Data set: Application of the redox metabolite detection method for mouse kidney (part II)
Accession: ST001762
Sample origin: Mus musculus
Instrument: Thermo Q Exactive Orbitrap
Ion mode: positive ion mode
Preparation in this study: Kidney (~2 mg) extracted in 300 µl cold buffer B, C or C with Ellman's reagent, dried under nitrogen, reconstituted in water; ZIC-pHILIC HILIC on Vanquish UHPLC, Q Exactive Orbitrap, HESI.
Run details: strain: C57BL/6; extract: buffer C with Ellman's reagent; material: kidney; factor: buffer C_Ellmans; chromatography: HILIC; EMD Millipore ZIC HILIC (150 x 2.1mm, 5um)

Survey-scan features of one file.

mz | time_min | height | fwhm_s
74.096 | 0.14 | 9.9e7 | 12
74.096 | 0.26 | 7.8e7 | 21
74.096 | 0.56 | 5.3e7 | 19
74.097 | 0.81 | 4.1e7 | 7
74.096 | 0.96 | 3.5e7 | 8
74.096 | 1.29 | 3.3e7 | 24
74.097 | 1.39 | 2.4e7 | 6
74.096 | 1.61 | 2.2e7 | 38
144.982 | 1.64 | 1.1e6 | 115
912.574 | 1.71 | 1.2e6 | 4
812.544 | 1.74 | 4.8e6 | 9
884.543 | 1.74 | 4.2e6 | 6
385.273 | 1.74 | 4.1e6 | 6
836.545 | 1.74 | 2.9e6 | 7
577.519 | 1.74 | 2.6e6 | 7
627.535 | 1.74 | 1.1e6 | 7
337.273 | 1.74 | 1.1e6 | 7
88.063 | 1.74 | 1.0e6 | 16
784.514 | 1.76 | 2.1e6 | 9
808.513 | 1.76 | 1.5e6 | 9
904.590 | 1.76 | 1.2e6 | 7
810.527 | 1.76 | 9.0e5 | 7
740.523 | 1.79 | 5.0e6 | 17
766.537 | 1.79 | 4.7e6 | 16
790.538 | 1.79 | 3.3e6 | 15
748.528 | 1.79 | 2.6e6 | 17
774.543 | 1.79 | 2.3e6 | 17
772.528 | 1.79 | 1.6e6 | 13
788.520 | 1.79 | 1.0e6 | 10
536.504 | 1.79 | 9.1e5 | 13
738.507 | 1.79 | 8.5e5 | 17
531.408 | 1.79 | 8.4e5 | 10
830.569 | 1.81 | 9.8e6 | 16
764.522 | 1.81 | 4.4e6 | 16
854.569 | 1.81 | 3.0e6 | 15
536.165 | 1.81 | 2.6e6 | 12
724.528 | 1.81 | 1.6e6 | 19
610.184 | 1.81 | 1.6e6 | 12
806.490 | 1.81 | 1.2e6 | 12
828.553 | 1.81 | 1.1e6 | 17
864.590 | 1.81 | 1.1e6 | 12
88.064 | 1.83 | 4.9e6 | 19
804.554 | 1.83 | 4.4e6 | 16
89.728 | 1.83 | 2.4e6 | 9
88.175 | 1.83 | 2.0e6 | 6
792.513 | 1.83 | 9.8e5 | 7
816.590 | 1.86 | 1.0e7 | 16
86.950 | 1.86 | 1.7e6 | 9
806.569 | 1.88 | 2.2e8 | 16
792.590 | 1.88 | 1.9e8 | 17
782.569 | 1.88 | 8.0e7 | 17
758.569 | 1.88 | 6.4e7 | 19
760.584 | 1.88 | 3.6e7 | 22
818.605 | 1.88 | 2.3e7 | 16
810.600 | 1.88 | 2.3e7 | 19
834.600 | 1.88 | 1.9e7 | 17
786.600 | 1.88 | 1.7e7 | 22
764.558 | 1.88 | 1.2e7 | 16
832.584 | 1.88 | 1.1e7 | 16
790.574 | 1.88 | 1.1e7 | 16
836.614 | 1.88 | 9.1e6 | 16
780.553 | 1.88 | 7.9e6 | 16
89.618 | 1.88 | 7.1e6 | 16
89.617 | 1.88 | 6.3e6 | 16
778.574 | 1.88 | 6.1e6 | 16
88.065 | 1.88 | 5.8e6 | 17
831.573 | 1.88 | 5.4e6 | 14
766.572 | 1.88 | 5.0e6 | 17
768.553 | 1.88 | 4.7e6 | 23
756.554 | 1.88 | 3.8e6 | 17
89.730 | 1.88 | 3.3e6 | 16
88.177 | 1.88 | 3.3e6 | 14
89.728 | 1.88 | 3.0e6 | 16
733.557 | 1.88 | 3.0e6 | 17
814.575 | 1.88 | 3.0e6 | 14
88.175 | 1.88 | 2.8e6 | 16
86.952 | 1.88 | 2.5e6 | 14
84.285 | 1.88 | 2.1e6 | 19
86.950 | 1.88 | 2.1e6 | 17
84.283 | 1.88 | 1.7e6 | 19
87.063 | 1.88 | 1.2e6 | 16
84.509 | 1.88 | 1.0e6 | 23
87.062 | 1.88 | 9.9e5 | 16
84.396 | 1.88 | 9.4e5 | 19
718.574 | 1.88 | 9.3e5 | 23
89.842 | 1.88 | 8.8e5 | 16
768.589 | 1.91 | 6.8e6 | 19
442.037 | 1.91 | 3.0e6 | 10
376.259 | 1.91 | 2.3e6 | 12
470.068 | 1.93 | 1.0e6 | 12
734.569 | 1.96 | 2.8e7 | 22
701.559 | 1.96 | 1.8e7 | 17
393.286 | 1.96 | 1.1e7 | 13
732.554 | 1.96 | 6.7e6 | 17
304.175 | 1.96 | 4.4e6 | 10
746.605 | 1.96 | 3.7e6 | 22
788.612 | 1.96 | 3.4e6 | 23
744.590 | 1.96 | 3.2e6 | 17
821.622 | 1.96 | 1.9e6 | 20
421.317 | 1.96 | 1.8e6 | 12
706.539 | 1.96 | 1.7e6 | 16
720.589 | 1.96 | 1.2e6 | 19
332.206 | 1.96 | 1.1e6 | 10
720.554 | 1.96 | 9.5e5 | 16
78.174 | 1.96 | 9.2e5 | 50
81.618 | 1.96 | 8.7e5 | 28
703.575 | 1.98 | 3.1e7 | 50
449.347 | 1.98 | 3.9e6 | 17
583.324 | 1.98 | 1.3e6 | 22
811.666 | 1.98 | 1.2e6 | 51
361.273 | 1.98 | 9.8e5 | 12
601.335 | 2.00 | 1.1e6 | 20
472.342 | 2.00 | 1.0e6 | 15
526.293 | 2.03 | 6.2e6 | 13
452.373 | 2.03 | 1.7e6 | 15
538.387 | 2.03 | 9.8e5 | 13
456.405 | 2.03 | 9.0e5 | 19
568.340 | 2.05 | 1.1e7 | 13
448.342 | 2.05 | 9.0e6 | 12
428.374 | 2.05 | 7.9e6 | 16
705.581 | 2.05 | 3.3e6 | 51
191.164 | 2.05 | 3.0e6 | 10
125.015 | 2.05 | 2.8e6 | 6
482.324 | 2.05 | 2.8e6 | 20
454.389 | 2.05 | 2.7e6 | 13
502.293 | 2.05 | 2.6e6 | 13
450.359 | 2.05 | 1.5e6 | 15
228.196 | 2.05 | 1.5e6 | 13
552.403 | 2.05 | 1.3e6 | 16
524.371 | 2.08 | 6.0e7 | 16
426.358 | 2.08 | 1.3e7 | 15
546.356 | 2.08 | 2.2e6 | 12
520.340 | 2.10 | 2.6e7 | 15
424.342 | 2.10 | 9.1e6 | 13
544.340 | 2.10 | 8.9e6 | 12
510.356 | 2.10 | 2.6e6 | 10
236.149 | 2.10 | 2.0e6 | 9
219.122 | 2.10 | 1.8e6 | 9
508.376 | 2.10 | 1.3e6 | 16
438.298 | 2.10 | 1.0e6 | 12
396.311 | 2.10 | 8.8e5 | 22
542.324 | 2.10 | 8.5e5 | 10
496.340 | 2.12 | 1.3e8 | 16
400.342 | 2.12 | 2.6e7 | 16
522.356 | 2.12 | 1.8e7 | 16
482.361 | 2.12 | 6.3e6 | 19
398.327 | 2.12 | 4.0e6 | 15
238.079 | 2.12 | 2.7e6 | 16
454.293 | 2.12 | 2.5e6 | 18
113.060 | 2.12 | 2.4e6 | 16
480.309 | 2.12 | 2.0e6 | 13
264.180 | 2.12 | 1.3e6 | 7
446.327 | 2.12 | 1.2e6 | 15
480.345 | 2.12 | 9.3e5 | 13
238.131 | 2.15 | 1.2e6 | 10
115.054 | 2.17 | 2.1e6 | 16
518.322 | 2.17 | 1.7e6 | 19
494.324 | 2.17 | 1.6e6 | 15
128.062 | 2.17 | 1.1e6 | 15
166.041 | 2.17 | 9.2e5 | 9
238.099 | 2.20 | 2.2e9 | 13
179.062 | 2.20 | 8.8e6 | 18
372.311 | 2.20 | 4.1e6 | 16
239.114 | 2.20 | 1.8e6 | 9
116.062 | 2.20 | 1.2e6 | 13
240.195 | 2.20 | 1.1e6 | 15
125.015 | 2.22 | 2.5e7 | 16
220.088 | 2.22 | 5.3e6 | 12
208.060 | 2.22 | 2.7e6 | 19
370.295 | 2.22 | 1.6e6 | 15
152.026 | 2.22 | 1.2e6 | 12
240.197 | 2.22 | 9.0e5 | 18
129.070 | 2.22 | 8.7e5 | 13
238.083 | 2.25 | 5.1e6 | 16
241.094 | 2.25 | 2.8e6 | 15
151.031 | 2.25 | 1.1e6 | 10
416.337 | 2.25 | 1.0e6 | 13
165.047 | 2.25 | 8.6e5 | 18
238.089 | 2.27 | 9.7e6 | 18
209.054 | 2.27 | 7.0e6 | 18
348.065 | 2.27 | 6.3e6 | 12
238.004 | 2.27 | 2.0e6 | 15
163.031 | 2.27 | 1.3e6 | 19
344.279 | 2.27 | 1.2e6 | 13
235.090 | 2.27 | 1.0e6 | 16
207.057 | 2.30 | 2.1e7 | 21
343.295 | 2.30 | 2.2e6 | 10
224.083 | 2.32 | 1.7e8 | 13
135.102 | 2.37 | 7.1e6 | 7
254.094 | 2.39 | 2.3e7 | 18
152.128 | 2.39 | 1.2e6 | 9
300.289 | 2.39 | 1.2e6 | 18
316.248 | 2.39 | 1.2e6 | 9
188.074 | 2.42 | 5.9e6 | 7
300.201 | 2.42 | 1.1e6 | 7
333.021 | 2.42 | 1.1e6 | 12
230.139 | 2.42 | 9.3e5 | 6
430.126 | 2.44 | 3.5e6 | 7
231.170 | 2.44 | 1.3e6 | 9
235.100 | 2.44 | 1.0e6 | 12
239.066 | 2.47 | 7.3e7 | 7
404.076 | 2.47 | 4.8e6 | 9
432.107 | 2.47 | 4.7e6 | 10
619.164 | 2.47 | 3.0e6 | 16
192.159 | 2.47 | 2.2e6 | 6
326.378 | 2.47 | 2.1e6 | 34
149.071 | 2.47 | 1.6e6 | 7
216.123 | 2.47 | 1.5e6 | 7
195.076 | 2.47 | 1.3e6 | 7
256.175 | 2.47 | 1.3e6 | 6
206.081 | 2.47 | 9.9e5 | 6
288.217 | 2.49 | 2.0e6 | 6
287.232 | 2.49 | 1.0e6 | 4
240.078 | 2.54 | 1.4e7 | 15
813.684 | 2.54 | 1.3e6 | 57
295.120 | 2.54 | 8.7e5 | 13
226.099 | 2.56 | 1.2e6 | 13
195.123 | 2.59 | 1.3e7 | 13
237.106 | 2.59 | 5.6e6 | 18
212.149 | 2.59 | 1.4e6 | 13
240.180 | 2.61 | 1.1e6 | 13
221.111 | 2.64 | 3.6e8 | 19
222.109 | 2.64 | 2.1e6 | 19
194.081 | 2.66 | 1.2e6 | 18
272.104 | 2.69 | 9.5e5 | 24
167.081 | 2.71 | 8.1e6 | 13
298.347 | 2.71 | 3.3e6 | 40
196.154 | 2.86 | 1.4e6 | 13
151.096 | 2.88 | 1.8e7 | 13
170.045 | 2.88 | 9.7e6 | 16
251.123 | 2.88 | 7.8e6 | 18
188.055 | 2.88 | 7.7e6 | 19
168.123 | 2.88 | 7.1e6 | 13
332.331 | 2.88 | 3.2e6 | 44
270.315 | 2.88 | 1.8e6 | 32
260.185 | 2.91 | 2.8e6 | 21
316.212 | 3.01 | 2.5e6 | 22
206.066 | 3.01 | 1.7e6 | 15
144.982 | 3.05 | 2.7e6 | 15
123.055 | 3.08 | 1.3e8 | 6
102.055 | 3.10 | 5.7e6 | 13
430.126 | 3.13 | 1.8e6 | 22
155.081 | 3.13 | 1.6e6 | 19
366.212 | 3.13 | 9.4e5 | 22
123.055 | 3.18 | 2.9e8 | 6
74.096 | 3.20 | 1.2e7 | 26
304.300 | 3.20 | 2.9e6 | 35
124.052 | 3.20 | 2.3e6 | 13
148.043 | 3.27 | 4.8e6 | 18
153.066 | 3.27 | 4.6e6 | 18
477.950 | 3.27 | 2.0e6 | 23
123.052 | 3.27 | 1.8e6 | 4
250.093 | 3.40 | 2.0e7 | 16
246.170 | 3.40 | 6.2e6 | 19
226.144 | 3.42 | 1.1e6 | 26
474.009 | 3.44 | 1.7e7 | 13
878.878 | 3.44 | 1.2e6 | 10
466.908 | 3.47 | 4.2e6 | 15
846.906 | 3.49 | 1.2e6 | 12
450.933 | 3.52 | 5.4e6 | 17
445.978 | 3.57 | 7.6e7 | 23
185.092 | 3.66 | 8.7e6 | 19
265.121 | 3.74 | 1.2e6 | 28
232.154 | 3.88 | 2.0e7 | 22
442.037 | 3.90 | 6.3e6 | 32
150.112 | 3.90 | 8.7e5 | 20
136.062 | 3.93 | 1.0e6 | 7
258.080 | 3.95 | 9.3e5 | 33
257.076 | 4.02 | 8.3e6 | 33
414.006 | 4.07 | 3.3e8 | 29
809.979 | 4.07 | 8.9e6 | 25
378.969 | 4.07 | 1.6e6 | 27
268.104 | 4.14 | 9.7e7 | 25
413.983 | 4.14 | 1.6e6 | 30
269.101 | 4.22 | 1.4e6 | 25
172.097 | 4.24 | 9.1e5 | 20
136.062 | 4.29 | 7.5e6 | 9
210.043 | 4.29 | 5.0e6 | 14
180.087 | 4.31 | 1.8e6 | 35
189.123 | 4.31 | 1.1e6 | 22
260.160 | 4.31 | 9.2e5 | 22
190.107 | 4.31 | 8.9e5 | 29
275.015 | 4.34 | 8.3e6 | 15
418.961 | 4.34 | 7.8e6 | 59
814.934 | 4.34 | 5.0e6 | 65
434.935 | 4.34 | 3.0e6 | 42
257.113 | 4.34 | 2.7e6 | 17
217.118 | 4.34 | 1.2e6 | 17
670.988 | 4.34 | 1.1e6 | 15
398.977 | 4.34 | 8.5e5 | 15
220.118 | 4.41 | 3.0e7 | 19
136.062 | 4.41 | 2.3e7 | 7
123.055 | 4.41 | 1.2e6 | 51
139.050 | 4.43 | 1.3e6 | 16
438.060 | 4.48 | 1.3e6 | 26
136.062 | 4.53 | 2.8e7 | 13
289.055 | 4.56 | 1.5e6 | 20
176.092 | 4.58 | 1.1e6 | 23
260.149 | 4.60 | 1.8e6 | 20
158.118 | 4.68 | 2.7e6 | 6
239.139 | 4.68 | 9.0e5 | 67
166.086 | 4.75 | 3.9e7 | 9
114.066 | 4.75 | 1.0e7 | 19
218.139 | 4.78 | 1.6e7 | 22
141.066 | 4.82 | 1.2e6 | 26
129.105 | 4.82 | 1.1e6 | 9
301.049 | 4.85 | 8.6e6 | 36
113.035 | 4.85 | 1.6e6 | 12
120.081 | 4.92 | 1.8e7 | 20
129.105 | 4.92 | 1.4e6 | 6
166.086 | 4.95 | 6.1e7 | 16
176.113 | 4.95 | 6.2e6 | 20
113.035 | 4.95 | 1.8e6 | 10
208.100 | 4.95 | 1.1e6 | 22
245.077 | 4.95 | 1.0e6 | 22
158.118 | 4.97 | 1.7e7 | 15
137.046 | 4.99 | 7.3e7 | 6
148.060 | 5.02 | 4.4e6 | 31
302.125 | 5.04 | 5.9e6 | 13
138.043 | 5.04 | 2.5e6 | 6
160.060 | 5.04 | 1.2e6 | 26
427.074 | 5.07 | 9.3e5 | 25
137.040 | 5.09 | 1.7e6 | 9
137.046 | 5.16 | 3.0e8 | 12
182.104 | 5.21 | 1.8e7 | 20
74.096 | 5.21 | 5.8e6 | 77
137.051 | 5.21 | 2.1e6 | 20
137.050 | 5.21 | 1.6e6 | 23
138.049 | 5.24 | 1.9e7 | 20
273.084 | 5.24 | 7.3e6 | 16
138.043 | 5.24 | 4.7e6 | 19
137.041 | 5.24 | 2.2e6 | 19
137.053 | 5.24 | 1.2e6 | 15
240.109 | 5.24 | 1.1e6 | 28
362.086 | 5.24 | 1.0e6 | 42
159.028 | 5.29 | 9.6e6 | 18
295.066 | 5.31 | 6.2e6 | 19
175.002 | 5.31 | 2.1e6 | 22
86.096 | 5.36 | 1.1e6 | 6
148.060 | 5.43 | 3.3e6 | 24
173.092 | 5.43 | 8.6e5 | 37
268.140 | 5.46 | 5.7e6 | 13
401.251 | 5.46 | 2.0e6 | 22
121.072 | 5.53 | 2.5e6 | 18
262.165 | 5.55 | 7.7e6 | 22
144.102 | 5.58 | 4.2e7 | 21
298.114 | 5.60 | 1.4e6 | 19
132.102 | 5.63 | 2.8e7 | 21
86.096 | 5.63 | 4.6e6 | 16
139.119 | 5.63 | 2.1e6 | 22
259.103 | 5.65 | 1.0e6 | 21
145.049 | 5.80 | 6.5e6 | 25
271.140 | 5.80 | 1.4e6 | 32
76.076 | 5.80 | 8.8e5 | 19
163.079 | 5.82 | 1.5e7 | 25
162.069 | 5.82 | 1.8e6 | 25
116.071 | 5.85 | 8.5e6 | 25
193.155 | 5.87 | 9.9e5 | 13
162.076 | 5.90 | 2.3e8 | 25
204.123 | 5.90 | 2.0e8 | 19
130.050 | 5.90 | 1.7e7 | 21
84.044 | 5.90 | 2.3e6 | 26
164.080 | 5.90 | 2.0e6 | 26
163.073 | 5.90 | 9.5e5 | 23
144.065 | 5.90 | 8.4e5 | 22
314.146 | 5.92 | 6.2e6 | 28
137.046 | 5.95 | 1.2e8 | 28
269.088 | 5.95 | 6.9e7 | 26
119.090 | 5.95 | 2.3e7 | 6
162.083 | 5.95 | 1.5e6 | 25
130.159 | 5.95 | 1.2e6 | 66
430.157 | 5.97 | 1.6e7 | 21
472.125 | 5.97 | 1.6e6 | 28
407.185 | 5.97 | 1.4e6 | 23
321.202 | 5.97 | 1.1e6 | 12
538.173 | 5.97 | 1.0e6 | 18
118.082 | 5.99 | 4.0e6 | 12
138.043 | 5.99 | 1.7e6 | 26
137.040 | 5.99 | 9.9e5 | 22
575.125 | 5.99 | 9.5e5 | 22
367.005 | 5.99 | 8.9e5 | 12
118.090 | 6.02 | 4.1e6 | 21
219.097 | 6.02 | 1.4e6 | 9
198.087 | 6.02 | 1.3e6 | 10
118.121 | 6.02 | 1.1e6 | 21
559.151 | 6.04 | 5.9e6 | 23
537.169 | 6.04 | 4.3e6 | 19
271.093 | 6.04 | 8.9e5 | 22
235.165 | 6.07 | 1.4e7 | 15
118.092 | 6.07 | 2.6e6 | 18
118.080 | 6.07 | 1.3e6 | 21
135.102 | 6.07 | 1.3e6 | 457
119.083 | 6.09 | 2.8e6 | 21
118.086 | 6.12 | 7.7e8 | 19
291.070 | 6.14 | 9.9e6 | 34
74.096 | 6.14 | 4.6e6 | 110
307.044 | 6.14 | 3.5e6 | 35
156.072 | 6.14 | 2.4e6 | 7
473.178 | 6.17 | 2.4e6 | 13
118.120 | 6.17 | 1.8e6 | 13
